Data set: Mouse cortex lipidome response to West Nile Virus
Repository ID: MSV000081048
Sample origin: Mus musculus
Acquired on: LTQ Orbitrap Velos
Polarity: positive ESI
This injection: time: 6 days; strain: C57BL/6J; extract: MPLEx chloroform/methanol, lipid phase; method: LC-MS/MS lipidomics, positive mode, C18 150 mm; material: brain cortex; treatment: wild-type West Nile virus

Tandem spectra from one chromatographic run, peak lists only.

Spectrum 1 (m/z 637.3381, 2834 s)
above 20% of base peak: 431.1586,581.2094,375.0869,432.2042
5-20%: 367.1580,376.1480
below 5%: 385.3407,327.3405,311.2131,337.2218,368.2876,582.2282,525.2547,281.1284,417.2500,319.0702,312.3003

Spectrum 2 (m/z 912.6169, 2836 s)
above 20% of base peak: 652.5072,727.6340,853.5717,894.6719,593.3418,729.5107,656.5593,880.6606
5-20%: 651.6262,726.6317,771.8252,895.5958,577.4178,670.7142,849.9227,890.6531,852.3405,607.6581,584.2892,543.3117,854.7266,848.4833

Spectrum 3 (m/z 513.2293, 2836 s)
above 20% of base peak: 457.1681,401.1058
5-20%: 345.0429

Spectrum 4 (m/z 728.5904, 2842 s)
above 20% of base peak: 548.5408,547.5526,566.5579,565.5801,546.6132
5-20%: 550.5556,564.4971,549.5664
below 5%: 536.5278,264.3119,265.2383,535.5198,710.6237

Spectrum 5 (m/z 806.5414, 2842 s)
above 20% of base peak: 588.4141,788.5605,183.9782,370.2219,719.6206
5-20%: 621.6754,477.3247,442.4599,644.6190,726.6666,665.7050,744.7887,382.2722,623.4582,599.4299,564.5850,746.4276,747.5685,524.2828
below 5%: 677.6766,525.8552,184.9881

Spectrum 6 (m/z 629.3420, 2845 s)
above 20% of base peak: 346.4171,342.2284,583.4706,271.2180,365.2926,572.5257,267.3320,289.3264,286.3345,343.3895,147.0337,611.7900,613.6461,155.0867,612.6028,531.6553,202.1122,573.7784,347.3434,359.3378,338.3435,215.1560

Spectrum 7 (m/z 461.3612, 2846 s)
above 20% of base peak: 289.1537,141.0870,155.0800,307.2137,321.2690,303.1137,99.1311,85.1081
5-20%: 288.3523,443.5320,429.3941,83.0925
below 5%: 166.9793,391.9725,321.8893

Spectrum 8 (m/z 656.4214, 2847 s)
above 20% of base peak: 499.2383,555.3015
5-20%: 611.3637
below 5%: 443.1758

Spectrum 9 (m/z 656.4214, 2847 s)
above 20% of base peak: 611.3547
below 5%: 599.4208,555.5273,620.5168,612.5720,613.2358

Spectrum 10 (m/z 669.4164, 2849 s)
above 20% of base peak: 651.6647,613.2695,426.2758,615.5100,611.4602,329.2586,624.4348,579.2529,523.6448,549.4647,652.4392,571.3665,466.6963,593.0897,312.3422
5-20%: 416.2447,480.3362,285.2550,625.3951,588.5685,297.2817,597.6957

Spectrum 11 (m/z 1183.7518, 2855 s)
above 20% of base peak: 1165.8180,1124.6750,991.8196
5-20%: 561.3874,583.2274,1050.2766,1051.6464,1134.9126,881.6917,961.8256,1126.7340,986.7926,963.6599,1060.5746,854.4502,730.6717,1148.1654,310.3446,1043.0780,651.5881,513.2982,1139.7461

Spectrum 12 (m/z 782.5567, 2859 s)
above 20% of base peak: 184.0073,185.0237
5-20%: 185.9777
below 5%: 641.7134,723.5505,496.3418

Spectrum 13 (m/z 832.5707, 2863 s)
above 20% of base peak: 183.9871,185.0803
5-20%: 647.6401,186.0638
below 5%: 745.5085,208.0492,773.8271,760.0623,569.8762,550.4650,447.2068,611.0587,476.3827

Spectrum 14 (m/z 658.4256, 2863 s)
above 20% of base peak: 501.2447,500.2420
5-20%: 445.1823,444.1792,557.3065,499.2390
below 5%: 556.3061,443.1754

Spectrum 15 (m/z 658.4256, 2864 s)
above 20% of base peak: 613.4553
5-20%: 595.5027,612.3432,371.2349
below 5%: 297.2218,640.7283,614.4361,483.4617

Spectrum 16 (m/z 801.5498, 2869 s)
above 20% of base peak: 184.0726
5-20%: 218.0181,185.0768,124.9992
below 5%: 120.9651,137.1526,542.0408,543.5866,107.9137,204.0655,114.0165,283.2128,332.1042,159.0624,107.0752,759.8361,290.1230

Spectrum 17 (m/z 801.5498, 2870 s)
above 20% of base peak: 743.8597,451.2905,562.5352,741.5900,532.4291,745.4200,783.5973
5-20%: 765.4197,361.0128,491.2281,183.9843,742.4926

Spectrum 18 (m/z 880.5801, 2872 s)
above 20% of base peak: 183.9717,552.2607,793.5002
5-20%: 553.2827,373.1860,695.5565,487.3119,837.4423
below 5%: 735.5245,550.1855,570.3479,862.7142,530.2942,488.2932

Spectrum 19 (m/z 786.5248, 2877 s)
above 20% of base peak: 184.0727,645.4805,601.5156
5-20%: 743.4590,164.0078
below 5%: 663.4930,120.9658,95.0854,725.4553,688.4354,109.1010,337.2700,123.1165

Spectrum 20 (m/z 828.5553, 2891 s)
above 20% of base peak: 769.5059,785.5607
5-20%: 741.5751,645.5582,687.6340,810.7350
below 5%: 184.0674,702.9003,705.6454,770.3938,811.4871,666.6444,444.2817,731.3157,564.4956

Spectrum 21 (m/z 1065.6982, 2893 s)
above 20% of base peak: 522.6120,503.7859,846.5913,415.1584,949.7227,470.3662,467.2029,1034.3047,520.4999
5-20%: 367.3868,441.2863,1047.6083

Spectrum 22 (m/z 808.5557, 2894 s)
above 20% of base peak: 184.0728,207.9974
5-20%: 185.0762,623.5000,186.0773,120.9655,601.5124
below 5%: 167.9790,482.2597,667.5258,341.3032,95.0855

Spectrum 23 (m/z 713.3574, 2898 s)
above 20% of base peak: 265.2713,264.2679,266.2744
5-20%: 253.2712,252.2678,283.2820,282.2785
below 5%: 534.5505,284.2835,254.2751,550.5461,532.5363,285.2979,533.5469,155.0101

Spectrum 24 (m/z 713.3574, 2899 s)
above 20% of base peak: 532.5710,572.4954,265.2397,531.5743,264.2227,550.5845
5-20%: 533.5561,266.2126,530.5874,549.6304,534.5559,551.5787,696.3159,548.5923,571.4567
below 5%: 520.6265,535.5961,657.5013,285.3060,668.4958

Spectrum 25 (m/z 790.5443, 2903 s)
above 20% of base peak: 710.5986,610.7285,649.4767,548.7162,772.7354,264.3282,341.3369,776.3182,365.2117
5-20%: 628.8341,516.7542,454.2747,598.7278
below 5%: 507.0593,277.1877,688.2183,612.7371

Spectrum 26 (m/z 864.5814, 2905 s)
above 20% of base peak: 183.9888,784.6780,766.8499
5-20%: 846.7004,480.2254,805.4581,804.8218,782.8779,577.6295,258.0620,554.2630,324.2125,834.0635,225.1135,696.6202,678.5717,385.3546,806.7278,632.4819,777.6141,681.5198
below 5%: 852.5497

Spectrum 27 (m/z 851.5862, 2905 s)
above 20% of base peak: 102.0547,184.0727
5-20%: 732.5724,279.2675
below 5%: 772.5602,185.0769,95.0852,107.0846,93.0696,121.1012,91.0537,135.1166,131.0846,97.0650

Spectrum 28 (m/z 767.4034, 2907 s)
above 20% of base peak: 626.5961
5-20%: 341.2634,625.6869,627.2500,749.1709,707.5579,623.4299,732.8522
below 5%: 446.2898,737.0450,342.1482,268.2749

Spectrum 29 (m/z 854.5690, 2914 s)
above 20% of base peak: 854.5764
5-20%: 795.5344,183.9447,767.4591
below 5%: 794.4602,837.1935,671.6188,568.5152,810.6404,732.5728,796.7810,670.0411,791.7755,836.5057,734.6040,798.3660,756.5244,387.1770,538.6112

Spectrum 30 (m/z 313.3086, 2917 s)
above 20% of base peak: 103.0751,313.3074,97.1010,95.0854,117.0907,121.1009,135.1165,109.1010,125.0958,149.1321,139.1113,131.1062,163.1476
5-20%: 101.0595,153.1268,187.1686,123.1167,107.0853,173.1530,111.0803,97.0646,201.1842

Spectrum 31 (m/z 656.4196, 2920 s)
above 20% of base peak: 499.2380,555.3009
5-20%: 611.3633
below 5%: 443.1759

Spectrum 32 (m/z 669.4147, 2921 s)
above 20% of base peak: 613.3467,518.3980,651.5943,465.3601,652.5660,377.4338,311.2272,213.1803,650.9165,597.3745,624.4910,413.3945,559.6315
5-20%: 495.4758,611.4703,549.7079,441.1602,283.1894,485.3092,497.4913

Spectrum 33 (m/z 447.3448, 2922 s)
above 20% of base peak: 289.1241,141.0531,307.1725
5-20%: 429.4716,148.9710
below 5%: 165.1103,430.8032

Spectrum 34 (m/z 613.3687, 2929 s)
above 20% of base peak: 501.2446,500.2419,557.3069
5-20%: 445.1819,444.1791,556.3049,499.2392
below 5%: 613.3694

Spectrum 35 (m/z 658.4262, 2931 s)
above 20% of base peak: 501.2450,500.2421,557.3075,556.3047
5-20%: 613.3703,499.2384,444.1788,445.1832

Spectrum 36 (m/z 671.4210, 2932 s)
above 20% of base peak: 385.3917,612.4921
5-20%: 613.4065
below 5%: 203.1921,611.6558,608.5682,625.6823,269.2819,653.5298,343.3340,626.4824,229.2503,201.1979,414.0097,607.7739,159.0445

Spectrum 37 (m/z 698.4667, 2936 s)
above 20% of base peak: 611.4451,653.4672
5-20%: 680.5991,681.5961
below 5%: 635.6681,612.2860,419.4416,295.0963,679.4232,555.4139,623.4813,617.7209

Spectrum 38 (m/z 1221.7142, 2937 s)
above 20% of base peak: 611.3665,555.3953
5-20%: 499.3367,443.2896,1204.0660,596.3309
below 5%: 475.7511,1166.5309,612.4657,620.5011,850.0359,571.4288,704.7128,593.4637,615.7604,835.6050,1143.6718,599.5027

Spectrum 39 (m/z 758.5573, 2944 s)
above 20% of base peak: 184.0119,185.1403
5-20%: 186.0302,627.5076,646.2953,668.6244,474.4860
below 5%: 322.3837,740.4618,589.3359,377.1972,678.1292

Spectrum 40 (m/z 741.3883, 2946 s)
above 20% of base peak: 560.5991,678.3372,724.5769,722.6143,561.5166,600.7057,642.5308,578.4362,723.4556,599.7001,579.6315,696.5012
5-20%: 706.2574,695.4528,635.4536,251.0896,184.0668,639.6060,210.8897,208.2124,558.5175,707.3754

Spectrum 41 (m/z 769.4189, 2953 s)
above 20% of base peak: 645.6614,184.0926,706.5813,552.4886,679.5269,671.5927,751.6202,185.1219
5-20%: 599.5797,615.4723,292.1469,307.0866,588.7006,503.3746,752.3053,664.3777,506.4442
below 5%: 425.4097,725.6365,628.6455

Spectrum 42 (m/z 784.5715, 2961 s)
above 20% of base peak: 184.0637,185.0706
5-20%: 186.1175,728.6149,647.6091,769.6799,577.8519,686.7137,643.5555,657.5515,364.4310,566.4702,601.4108,723.6891,752.5659,437.4520,604.7808
below 5%: 698.2687,265.0743,517.2861,219.1546,522.4034

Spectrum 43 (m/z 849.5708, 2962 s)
above 20% of base peak: 654.6493,653.6788,804.6426,184.1021,667.5498,664.6387,578.6400,652.5278
5-20%: 651.3102,805.7834,832.3372,649.4810,831.2648,790.7869,682.4836,520.3917,769.7104,840.8256,583.5814,710.7003,395.1486,365.2527

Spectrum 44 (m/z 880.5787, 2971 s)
above 20% of base peak: 183.9833,793.5596
5-20%: 871.5770,794.7880,862.5756,824.6166,429.2790,570.2258,764.6329,550.5591,782.6152,865.1537,695.6254,740.7404,774.5154,614.3020
below 5%: 552.3067,844.4944,792.6071,683.5419,391.2810

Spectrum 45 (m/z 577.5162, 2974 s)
above 20% of base peak: 577.5101,265.2050
5-20%: 239.1531,321.2214,247.1690
below 5%: 503.4881,135.1000,149.0430,151.1143,221.2259,123.0900,137.1151,163.0503,165.1190,303.2537,297.2785,121.0768,521.5578,177.1075,179.1609

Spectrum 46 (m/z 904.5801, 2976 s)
above 20% of base peak: 886.6776,748.6362,817.6400,775.9452,774.1063,694.2083,870.8477,652.6002,841.9507,807.1118,887.8204,401.3403,578.5426,666.5420,845.2852,635.5049,651.6079
5-20%: 846.8177,885.7391,653.8509,261.9669,214.2297

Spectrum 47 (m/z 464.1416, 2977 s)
above 20% of base peak: 361.0251,343.0145,431.0854,149.0442
5-20%: 359.0273,360.0256,151.0415,342.0141,341.0175
below 5%: 276.7692,209.7692,370.2466,247.2562,331.6572,401.9465,427.2013,265.7578,244.0625,178.1130,155.0155

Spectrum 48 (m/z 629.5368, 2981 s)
above 20% of base peak: 342.2782,343.3066,341.2760
below 5%: 269.1967,271.2141,270.2070,396.3448,397.4276,204.1892,203.2166,344.4047

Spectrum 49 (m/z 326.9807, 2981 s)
above 20% of base peak: 326.9835
below 5%: 310.9626,311.9593

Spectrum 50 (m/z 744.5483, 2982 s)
above 20% of base peak: 184.0407
5-20%: 744.5566,726.8241
below 5%: 483.3550,430.3438,561.6414,633.5496,525.6942,687.6869,615.4980,620.5189

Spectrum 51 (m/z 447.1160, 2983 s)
above 20% of base peak: 361.0250,343.0140,149.0446
5-20%: 359.0271,360.0271,151.0411,341.0170,342.0192,167.0553,225.0434,325.9834
below 5%: 149.0226,150.0421,227.0397,326.9902,223.0622,445.1217,431.0830,406.4537,310.9579,147.0653,324.9774

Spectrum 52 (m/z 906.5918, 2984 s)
above 20% of base peak: 183.9800,651.3619
5-20%: 888.8032,848.5259,889.7006,429.0186,578.3461,701.4141,568.4260,629.7607,550.3251,652.7317
below 5%: 649.6224,814.1953,625.6283,843.7272,583.6577,845.6687,847.5778,715.5149,671.4939,596.4344

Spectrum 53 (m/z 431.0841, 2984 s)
above 20% of base peak: 342.9867
5-20%: 340.9893,342.0765
below 5%: 361.0103

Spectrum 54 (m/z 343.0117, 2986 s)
above 20% of base peak: 327.0320
5-20%: 285.9804,327.9822,325.2381
below 5%: 325.9715,128.0113,83.1039,223.0273

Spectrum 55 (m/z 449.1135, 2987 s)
above 20% of base peak: 363.0223,345.0118,361.0232,151.0416,149.0444,362.0242,343.0147
5-20%: 344.0163,326.9803,169.0507,227.0387,167.0553,225.0429,328.9809,184.0704,346.9964,342.0009,397.8306
below 5%: 120.9006

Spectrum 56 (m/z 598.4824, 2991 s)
above 20% of base peak: 342.2312
5-20%: 360.2669,312.3808,314.2990,457.5319,163.1360
below 5%: 543.3078,563.5422,360.9027,535.5738

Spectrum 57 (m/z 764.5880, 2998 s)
above 20% of base peak: 184.0727
5-20%: 266.2834,623.4982,579.5244,370.2735,666.4594
below 5%: 420.2863,401.2676,95.0855,578.5204,341.0062,124.9997,109.1005,121.1003

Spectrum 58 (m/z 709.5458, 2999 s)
above 20% of base peak: 184.0729,185.0765,186.0772
below 5%: 124.9995,187.0805

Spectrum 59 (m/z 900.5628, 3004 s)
above 20% of base peak: 715.5406,714.7412,802.7067,813.4875,634.4550,681.9436,758.6028,792.5048,444.0682
5-20%: 881.6475,607.4928,655.4565,882.6744,662.3859,776.9883

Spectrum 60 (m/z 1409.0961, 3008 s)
above 20% of base peak: 889.6030,706.5720,703.6410
5-20%: 720.6100
below 5%: 717.6532,890.3965,809.7327,704.7274
